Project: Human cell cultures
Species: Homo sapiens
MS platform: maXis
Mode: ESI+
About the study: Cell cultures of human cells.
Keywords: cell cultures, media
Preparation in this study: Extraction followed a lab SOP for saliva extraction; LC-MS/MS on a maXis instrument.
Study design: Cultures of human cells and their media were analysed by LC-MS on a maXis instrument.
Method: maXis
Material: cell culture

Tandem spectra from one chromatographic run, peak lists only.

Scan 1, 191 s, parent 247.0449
[119.9245, 41];
[158.9993, 20];
[166.8434, 8];
[175.0507, 13];
[177.0036, 16];
[181.0718, 25];
[186.0144, 17];
[191.0750, 12];
[206.0250, 19];
[215.0123, 29];
[224.0271, 22];
[226.0805, 24];
[227.0358, 15];
[228.0284, 18];
[231.1227, 12];
[232.0905, 10];
[233.0312, 100];
[234.0436, 19];
[235.0306, 15];
[235.9592, 5];
[236.0311, 21];
[236.2792, 5];
[236.8039, 6];
[240.2875, 17];
[242.8362, 5];
[245.0480, 4];
[245.1502, 18]

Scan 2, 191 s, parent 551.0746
[159.1220, 16];
[168.0373, 18];
[255.1868, 13];
[260.9856, 14];
[261.0260, 41];
[262.0304, 35];
[263.0242, 12];
[275.0860, 13];
[303.0450, 13];
[317.0486, 15];
[329.0552, 11];
[338.0287, 13];
[347.0697, 14];
[353.0709, 14];
[355.0139, 19];
[355.0705, 100];
[356.0450, 29];
[356.0733, 46];
[357.1018, 16];
[358.0817, 11];
[365.1768, 14];
[374.1504, 15];
[378.0427, 13];
[380.1634, 14];
[383.0390, 12];
[388.1970, 14];
[392.0510, 24];
[393.0114, 23];
[411.0290, 12];
[412.0197, 16];
[426.0354, 13];
[428.9866, 13];
[429.0423, 33];
[453.9390, 12];
[458.6737, 19];
[474.2519, 22]

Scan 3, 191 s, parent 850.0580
[143.0972, 13];
[144.0782, 13];
[186.0927, 14];
[195.0921, 15];
[236.9690, 13];
[236.9889, 14];
[271.9014, 12];
[291.9252, 13];
[317.9920, 16];
[319.9258, 18];
[347.0558, 12];
[355.0808, 18];
[357.0598, 35];
[389.0215, 13];
[414.1950, 15];
[416.9352, 22];
[432.9435, 13];
[496.0815, 13];
[498.0465, 12];
[523.9756, 15];
[543.9581, 20];
[563.9689, 38];
[566.9320, 17];
[675.9802, 26];
[676.0490, 16];
[695.9404, 14];
[747.0604, 34];
[775.9764, 24];
[797.2660, 15];
[807.9339, 18];
[807.9944, 100];
[808.9479, 13];
[808.9979, 37];
[809.0532, 21];
[831.1477, 17];
[850.0487, 19]

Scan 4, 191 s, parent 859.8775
[209.0599, 35];
[214.1216, 73];
[227.0658, 30];
[257.1032, 44];
[260.0868, 31];
[263.0349, 40];
[270.1127, 39];
[271.1377, 39];
[282.1406, 43];
[289.1487, 94];
[301.1074, 28];
[317.0926, 35];
[335.0946, 39];
[355.0599, 100];
[356.1510, 28];
[357.1252, 30];
[449.9936, 28];
[465.0256, 28];
[469.1457, 38];
[469.6583, 30];
[477.2301, 29];
[486.1447, 47];
[486.1995, 38];
[487.1335, 35];
[536.2369, 37];
[552.3154, 28];
[560.0197, 32];
[575.1859, 30];
[581.2832, 29];
[676.2296, 36];
[687.3440, 29];
[703.1545, 34];
[705.6911, 29];
[765.0787, 32];
[850.3575, 29];
[852.2737, 31]

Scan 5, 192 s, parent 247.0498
[119.9205, 60];
[138.0939, 27];
[149.9973, 31];
[154.9636, 24];
[158.9933, 30];
[180.0546, 26];
[181.0234, 36];
[181.0588, 16];
[185.1382, 30];
[192.0462, 40];
[197.0041, 19];
[206.0188, 41];
[208.2356, 11];
[210.1308, 25];
[213.0745, 23];
[215.0215, 64];
[218.0061, 11];
[218.0754, 26];
[218.1998, 11];
[224.0183, 58];
[224.0732, 4];
[224.2790, 7];
[232.7559, 7];
[233.0362, 100];
[234.0217, 24];
[234.2457, 6];
[245.0370, 44];
[245.1005, 59]

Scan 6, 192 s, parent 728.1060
[219.0741, 3];
[236.9975, 3];
[255.0901, 3];
[261.0226, 22];
[262.0293, 9];
[267.9977, 4];
[273.0912, 4];
[274.0945, 8];
[277.0493, 3];
[321.0754, 5];
[329.0433, 4];
[331.0548, 4];
[333.0357, 3];
[347.0590, 6];
[355.0606, 100];
[356.0642, 39];
[357.0714, 8];
[359.0887, 5];
[361.0309, 4];
[364.0221, 4];
[373.0519, 4];
[377.0444, 91];
[378.0498, 10];
[381.0800, 4];
[393.0168, 13];
[393.0806, 3];
[394.0144, 3];
[396.6803, 4];
[411.0143, 9];
[429.0305, 9];
[430.0361, 5];
[490.9889, 3];
[551.0931, 8];
[551.5532, 6];
[553.0443, 4];
[554.0646, 5]

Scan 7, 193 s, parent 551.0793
[152.9920, 9];
[235.0075, 14];
[245.1194, 8];
[257.0767, 7];
[258.0925, 17];
[261.0176, 26];
[261.0590, 7];
[262.0216, 11];
[273.1060, 9];
[274.0943, 19];
[307.0184, 8];
[310.3688, 9];
[312.0740, 11];
[313.0364, 9];
[315.0356, 10];
[330.0555, 9];
[332.0113, 9];
[335.0295, 11];
[342.0135, 9];
[343.0280, 9];
[344.1667, 7];
[347.0329, 10];
[347.0665, 19];
[355.0642, 100];
[356.0742, 27];
[377.0325, 30];
[379.0333, 10];
[389.9975, 8];
[394.0180, 8];
[410.9719, 9];
[411.0192, 11];
[415.0129, 8];
[427.0641, 9];
[428.9724, 21];
[429.0245, 14];
[526.9825, 15]

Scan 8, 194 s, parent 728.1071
[179.1062, 3];
[181.0729, 4];
[192.9863, 4];
[244.0850, 3];
[257.1053, 3];
[258.1116, 3];
[259.8438, 5];
[261.0248, 20];
[262.0298, 3];
[273.0600, 3];
[273.1026, 4];
[274.0923, 5];
[275.1100, 3];
[291.0474, 3];
[330.0633, 3];
[340.0526, 4];
[355.0647, 93];
[356.0323, 3];
[356.0708, 24];
[357.0588, 11];
[359.0656, 3];
[361.0535, 4];
[374.0936, 6];
[377.0469, 100];
[377.1245, 4];
[378.0507, 18];
[378.0891, 4];
[380.4034, 4];
[393.0126, 11];
[411.0304, 6];
[429.0415, 5];
[430.0444, 3];
[551.0842, 11];
[552.0700, 4];
[552.5665, 4];
[552.6133, 3]

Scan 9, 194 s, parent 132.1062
[86.0974, 40];
[113.9674, 22];
[132.1043, 100]

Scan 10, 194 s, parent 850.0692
[200.1139, 6];
[261.0176, 6];
[263.0240, 6];
[297.9392, 7];
[299.9301, 5];
[306.1212, 6];
[312.0475, 6];
[317.9292, 5];
[319.6619, 6];
[319.9227, 6];
[355.0633, 11];
[368.9842, 8];
[377.0315, 11];
[410.9706, 5];
[453.9593, 6];
[486.7500, 8];
[500.0794, 5];
[503.9385, 7];
[523.9557, 5];
[543.9788, 6];
[560.2419, 6];
[563.9560, 6];
[586.2477, 8];
[618.0366, 9];
[675.9807, 12];
[676.0152, 5];
[676.9741, 6];
[747.0761, 6];
[749.0397, 5];
[782.7834, 5];
[790.0112, 5];
[807.8895, 6];
[808.0007, 100];
[808.1097, 6];
[808.9868, 21];
[809.9882, 9]

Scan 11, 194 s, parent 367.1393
[91.0560, 23];
[100.0419, 10];
[118.0672, 16];
[174.0593, 100];
[176.0507, 34];
[177.1014, 44];
[178.0866, 18];
[188.0717, 26];
[201.1610, 25];
[218.0273, 21];
[220.1135, 14];
[231.0811, 18];
[250.2599, 13];
[257.7842, 5];
[323.1401, 59];
[323.2241, 4];
[365.1564, 11];
[367.1348, 45]

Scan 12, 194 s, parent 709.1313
[86.0947, 20];
[174.0590, 18];
[186.1300, 12];
[241.9459, 20];
[261.0411, 13];
[274.0925, 9];
[309.1277, 23];
[315.0666, 20];
[355.0616, 100];
[356.0288, 8];
[356.0796, 25];
[357.0561, 10];
[360.0428, 3];
[362.1690, 16];
[384.2557, 10];
[412.0352, 13];
[413.2169, 21];
[496.2736, 14];
[546.3349, 13];
[615.2967, 9];
[622.0113, 20];
[623.0237, 21];
[697.7698, 19];
[706.7657, 13]

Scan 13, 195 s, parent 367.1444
[117.9993, 21];
[142.0712, 18];
[174.0607, 100];
[177.1054, 19];
[232.0567, 24];
[236.0498, 16];
[250.0432, 7];
[269.1874, 16];
[273.0923, 23];
[284.2982, 11];
[313.1820, 29];
[323.1304, 47];
[324.1421, 25];
[351.2454, 19];
[367.1390, 66]

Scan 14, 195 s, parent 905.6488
[231.0710, 4];
[261.0160, 22];
[262.0159, 6];
[273.0849, 8];
[274.0862, 4];
[311.0441, 5];
[325.0107, 4];
[334.8187, 4];
[344.0172, 4];
[355.0074, 9];
[355.0605, 100];
[356.0646, 40];
[356.9896, 3];
[357.0701, 13];
[376.9991, 5];
[377.0446, 28];
[378.0650, 5];
[379.0435, 12];
[380.0374, 4];
[393.0314, 6];
[399.0031, 3];
[417.0161, 4];
[448.0245, 4];
[502.5528, 5];
[551.0626, 13];
[551.5468, 4];
[552.0803, 5];
[552.5768, 4];
[553.0903, 4];
[558.2455, 4];
[563.8908, 3];
[640.1916, 6];
[717.8248, 6];
[731.0975, 7];
[747.0630, 7];
[748.0134, 4]

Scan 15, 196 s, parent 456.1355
[122.0516, 6];
[130.0677, 11];
[130.0844, 19];
[159.0334, 26];
[160.0439, 100];
[161.0423, 52];
[174.9973, 19];
[176.0657, 41];
[177.0744, 18];
[200.1036, 21];
[217.0630, 40];
[218.0658, 15];
[219.0683, 20];
[235.0137, 20];
[262.1176, 31];
[274.0862, 24];
[297.0996, 29];
[298.0966, 23];
[328.0421, 26];
[331.2121, 13];
[346.0598, 19];
[347.0392, 32];
[355.0608, 22];
[373.2028, 17];
[383.0493, 4];
[411.0345, 17]

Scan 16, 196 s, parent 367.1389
[100.0398, 19];
[103.0516, 15];
[142.0776, 16];
[160.0438, 37];
[162.0911, 24];
[173.2215, 11];
[174.0594, 51];
[175.0596, 35];
[175.1470, 9];
[176.1931, 6];
[177.0960, 22];
[188.0754, 37];
[189.0828, 15];
[215.9074, 5];
[233.0507, 20];
[235.0978, 20];
[252.9996, 15];
[277.1397, 31];
[279.1396, 17];
[286.1192, 21];
[306.7342, 6];
[323.1434, 100];
[323.2900, 5];
[324.1364, 37];
[325.1462, 14];
[327.2577, 13];
[334.1896, 11];
[349.1169, 15];
[350.1219, 15];
[365.1365, 22]

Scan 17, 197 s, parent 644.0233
[193.1200, 96];
[229.0807, 61];
[263.1594, 15];
[273.0958, 57];
[277.1384, 97];
[310.0224, 18];
[345.0044, 43];
[356.0661, 73];
[377.0474, 42];
[385.2944, 31];
[386.0970, 58];
[399.0266, 76];
[407.2010, 62];
[407.8438, 82];
[436.2046, 100];
[465.4614, 65];
[466.9419, 56];
[468.0508, 65];
[528.0903, 44];
[563.9122, 57];
[565.1108, 42];
[575.9674, 51];
[616.2610, 27];
[621.3135, 59];
[625.7366, 81]

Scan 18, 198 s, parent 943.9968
[204.0823, 24];
[229.1726, 23];
[254.1160, 12];
[261.0428, 16];
[270.1868, 16];
[287.1803, 15];
[292.0910, 20];
[299.1834, 29];
[355.0660, 74];
[366.1404, 26];
[383.2290, 17];
[440.2180, 17];
[459.0787, 17];
[471.7934, 23];
[476.0357, 44];
[514.7922, 16];
[544.9075, 13];
[555.2988, 22];
[559.2194, 27];
[570.3782, 32];
[593.9946, 30];
[598.9260, 28];
[635.2047, 22];
[663.8660, 21];
[693.1724, 18];
[746.0662, 11];
[774.8157, 18];
[775.0992, 14];
[782.0756, 15];
[808.9761, 13];
[817.6765, 65];
[850.4092, 22];
[878.9463, 12];
[929.2545, 13];
[940.2194, 32];
[944.0052, 100]

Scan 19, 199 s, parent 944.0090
[164.0943, 30];
[204.0873, 21];
[241.9666, 38];
[259.0861, 24];
[278.0034, 14];
[328.1174, 24];
[388.1315, 21];
[391.1387, 17];
[396.9153, 27];
[399.0297, 22];
[421.1436, 24];
[469.1140, 17];
[480.2005, 19];
[522.0012, 24];
[539.1453, 16];
[580.9417, 30];
[586.7999, 37];
[589.1472, 16];
[638.2811, 19];
[679.1317, 24];
[717.0168, 18];
[729.8661, 21];
[742.4024, 31];
[749.0131, 7];
[762.1436, 23];
[762.7803, 25];
[775.8917, 18];
[840.8465, 48];
[899.8856, 37];
[909.8284, 28];
[910.9999, 23];
[921.9882, 15];
[944.0015, 100]

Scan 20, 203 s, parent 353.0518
[146.0682, 4];
[160.0427, 6];
[161.0410, 4];
[174.0598, 6];
[176.0721, 4];
[187.0520, 3];
[194.0878, 4];
[197.0591, 5];
[207.1005, 2];
[215.1311, 3];
[217.0565, 8];
[217.1558, 5];
[219.0816, 3];
[226.0655, 2];
[227.0850, 4];
[242.0691, 2];
[243.0766, 6];
[256.0783, 7];
[263.1154, 3];
[271.0802, 22];
[272.0753, 7];
[272.9258, 2];
[273.0899, 3];
[287.0699, 4];
[309.1192, 8];
[310.1258, 6];
[312.0130, 4];
[313.7525, 1];
[322.3351, 1];
[335.1047, 4];
[335.3077, 2];
[337.2165, 3];
[337.3460, 4];
[349.0462, 3];
[351.2147, 7];
[353.0477, 100]

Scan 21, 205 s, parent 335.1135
[109.0673, 86];
[124.1200, 84];
[149.0565, 59];
[151.9010, 42];
[190.0022, 79];
[203.1126, 22];
[212.0914, 98];
[247.0928, 23];
[261.0083, 47];
[289.0959, 100];
[289.1923, 17];
[290.0974, 100];
[291.0884, 60];
[301.1297, 63];
[314.1519, 92];
[333.1669, 86];
[333.2170, 55]

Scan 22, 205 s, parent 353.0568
[91.0547, 57];
[128.0527, 37];
[139.0763, 36];
[174.0623, 75];
[217.0742, 52];
[218.0188, 32];
[228.1127, 42];
[231.0153, 20];
[233.0236, 20];
[233.9427, 38];
[237.1148, 13];
[261.0300, 42];
[261.1152, 29];
[271.0684, 100];
[272.0801, 25];
[309.1236, 79];
[329.0879, 23];
[351.1855, 25]

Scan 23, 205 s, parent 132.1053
[86.0997, 91];
[113.9588, 9];
[132.1013, 100]

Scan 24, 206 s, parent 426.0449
[114.0446, 51];
[156.0148, 47];
[160.0492, 28];
[161.0401, 33];
[186.0871, 42];
[188.9195, 26];
[198.0610, 34];
[217.0341, 40];
[220.0473, 36];
[229.0904, 33];
[308.2074, 29];
[311.0185, 28];
[312.9649, 36];
[329.0116, 39];
[332.8252, 30];
[343.1911, 25];
[391.7828, 19];
[424.1197, 40];
[424.1769, 36];
[426.0396, 100]

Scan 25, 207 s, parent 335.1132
[128.0538, 47];
[145.0803, 41];
[171.1095, 47];
[175.0670, 55];
[211.0542, 100];
[269.9766, 32];
[288.8680, 39];
[289.1050, 69];
[290.0948, 45];
[314.9372, 42];
[317.1094, 19];
[332.3807, 44];
[333.1613, 61]

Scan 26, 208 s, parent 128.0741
[98.0292, 100];
[99.0490, 95]

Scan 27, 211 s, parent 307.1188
[114.0410, 52];
[136.0803, 26];
[137.0076, 21];
[145.0831, 22];
[155.0001, 16];
[155.0921, 26];
[157.1996, 14];
[159.0794, 24];
[169.1279, 18];
[171.0094, 5];
[172.0415, 57];
[173.0480, 27];
[187.0880, 32];
[188.1024, 28];
[189.0671, 69];
[202.1139, 16];
[211.1398, 18];
[213.0170, 23];
[215.1047, 21];
[269.0999, 21];
[271.1937, 12];
[296.9628, 10];
[299.1866, 13];
[307.1161, 100]

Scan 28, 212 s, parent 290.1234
[140.0708, 14];
[173.9868, 12];
[176.0152, 12];
[182.1044, 7];
[196.0806, 21];
[197.0617, 100];
[198.0647, 12];
[202.1058, 13];
[212.8761, 7];
[215.0893, 9];
[249.1206, 6];
[255.0784, 33];
[263.1203, 9];
[270.0969, 10];
[286.0709, 8];
[288.0815, 11]

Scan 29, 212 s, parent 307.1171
[94.0917, 26];
[111.0949, 38];
[128.0539, 29];
[139.1096, 45];
[143.0698, 45];
[145.0813, 30];
[172.0392, 74];
[187.0910, 41];
[189.0715, 100];
[191.0711, 43];
[223.0538, 31];
[227.1601, 32];
[283.0465, 29];
[289.1003, 30];
[305.1359, 21]

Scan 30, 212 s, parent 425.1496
[128.0515, 8];
[159.1016, 19];
[160.0455, 79];
[196.0652, 8];
[217.0690, 53];
[218.0680, 19];
[220.0442, 12];
[248.0862, 19];
[253.1412, 13];
[263.1429, 22];
[267.0823, 4];
[287.0763, 13];
[291.0747, 15];
[311.1261, 19];
[324.1070, 18];
[332.1293, 7];
[335.1138, 24];
[368.1508, 11];
[381.2259, 13];
[421.2342, 7];
[422.9656, 15];
[425.1436, 100]

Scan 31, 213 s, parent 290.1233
[197.0575, 100];
[199.0575, 16];
[223.1718, 49];
[233.0717, 47];
[237.1537, 32];
[248.0004, 54];
[249.1228, 70];
[250.0592, 43];
[272.1013, 38];
[273.1473, 35];
[283.0839, 49];
[288.0603, 51];
[288.0916, 37];
[288.2159, 92]

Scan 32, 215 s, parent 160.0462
[113.9620, 28];
[114.0387, 100];
[114.0594, 28];
[115.0403, 38];
[141.0950, 20];
[143.0884, 35]

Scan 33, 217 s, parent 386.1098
[84.9619, 20];
[160.0442, 55];
[214.0231, 23];
[224.1674, 9];
[239.1140, 11];
[265.0919, 18];
[269.0594, 10];
[271.1437, 14];
[279.1078, 15];
[304.0531, 12];
[305.0749, 13];
[310.0811, 19];
[311.1426, 100];
[329.0315, 5];
[329.0595, 3];
[329.1068, 13];
[331.0551, 31];
[331.2079, 14];
[349.0715, 13];
[368.1885, 10];
[383.4477, 4]

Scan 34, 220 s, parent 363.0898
[91.0560, 7];
[107.9846, 13];
[114.0368, 8];
[148.0762, 10];
[160.0426, 36];
[172.0059, 7];
[176.0718, 100];
[177.0680, 8];
[179.9751, 10];
[181.9693, 11];
[188.0347, 8];
[190.0242, 18];
[192.0286, 9];
[197.9916, 11];
[204.0349, 9];
[205.9750, 7];
[208.0304, 8];
[211.1187, 10];
[234.0069, 9];
[252.0226, 8];
[267.1770, 6];
[270.7043, 7];
[276.0564, 7];
[289.0623, 12];
[298.0099, 8];
[301.0732, 12];
[313.0338, 9];
[319.0782, 14];
[329.0038, 9];
[330.0492, 7];
[351.0571, 9];
[354.0867, 24];
[355.0458, 7];
[355.0881, 8];
[359.8801, 7];
[363.0858, 48]

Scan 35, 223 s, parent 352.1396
[84.8800, 3];
[98.0228, 11];
[98.9942, 7];
[99.1314, 3];
[114.0370, 8];
[128.0563, 19];
[140.0940, 6];
[160.0450, 47];
[162.0473, 14];
[174.0588, 19];
[176.0712, 100];
[177.0755, 8];
[181.0768, 11];
[189.0629, 10];
[244.0179, 13];
[257.0972, 9];
[260.1236, 10];
[261.0141, 8];
[263.1023, 10];
[269.9749, 8];
[306.0026, 3];
[307.1006, 7];
[309.1241, 12];
[335.1112, 19];
[336.1017, 9];
[337.2248, 9]

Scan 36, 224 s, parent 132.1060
[86.1001, 26];
[100.0270, 13];
[110.0154, 7];
[112.0208, 7];
[113.9640, 19];
[114.9565, 5];
[114.9709, 6];
[132.1036, 100]

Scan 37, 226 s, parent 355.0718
[128.0590, 11];
[160.0467, 7];
[189.0663, 5];
[197.0616, 10];
[198.0595, 10];
[202.1168, 5];
[224.9870, 8];
[237.0342, 4];
[245.0765, 4];
[255.0774, 5];
[257.0890, 15];
[258.0619, 8];
[260.7433, 5];
[260.9879, 8];
[261.0220, 35];
[261.0865, 7];
[262.0266, 16];
[269.0300, 10];
[270.0569, 7];
[271.0696, 10];
[273.0907, 30];
[278.8958, 8];
[289.0932, 6];
[292.0538, 5];
[297.2441, 7];
[309.1306, 17];
[310.1057, 4];
[311.1117, 8];
[319.2210, 8];
[331.0334, 9];
[332.8840, 7];
[337.0442, 11];
[339.0544, 10];
[339.1200, 6];
[353.1615, 5];
[355.0666, 100]

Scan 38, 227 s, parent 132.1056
[86.0977, 40];
[98.0182, 5];
[100.9575, 4];
[113.9666, 22];
[132.1034, 100]

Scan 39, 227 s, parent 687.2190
[138.0182, 20];
[155.0645, 16];
[160.0432, 34];
[174.0528, 12];
[176.0821, 16];
[183.1084, 13];
[221.1083, 9];
[222.0357, 17];
[232.1289, 12];
[259.0883, 15];
[272.9493, 11];
[286.1840, 14];
[286.8988, 13];
[309.1229, 18];
[335.1037, 23];
[350.1951, 10];
[353.1133, 100];
[354.1184, 28];
[355.1118, 19];
[374.1682, 14];
[398.2836, 11];
[411.0049, 10];
[453.0098, 12];
[463.1687, 14];
[508.2167, 15];
[514.8002, 13];
[530.9033, 10];
[543.9477, 19];
[562.9871, 11];
[616.0436, 12];
[625.1798, 11];
[659.3940, 11];
[667.6050, 13];
[668.7099, 15];
[684.0247, 11];
[684.5225, 36]

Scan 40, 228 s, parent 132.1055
[86.0995, 58];
[86.2659, 4];
[115.5615, 6];
[132.1048, 100]
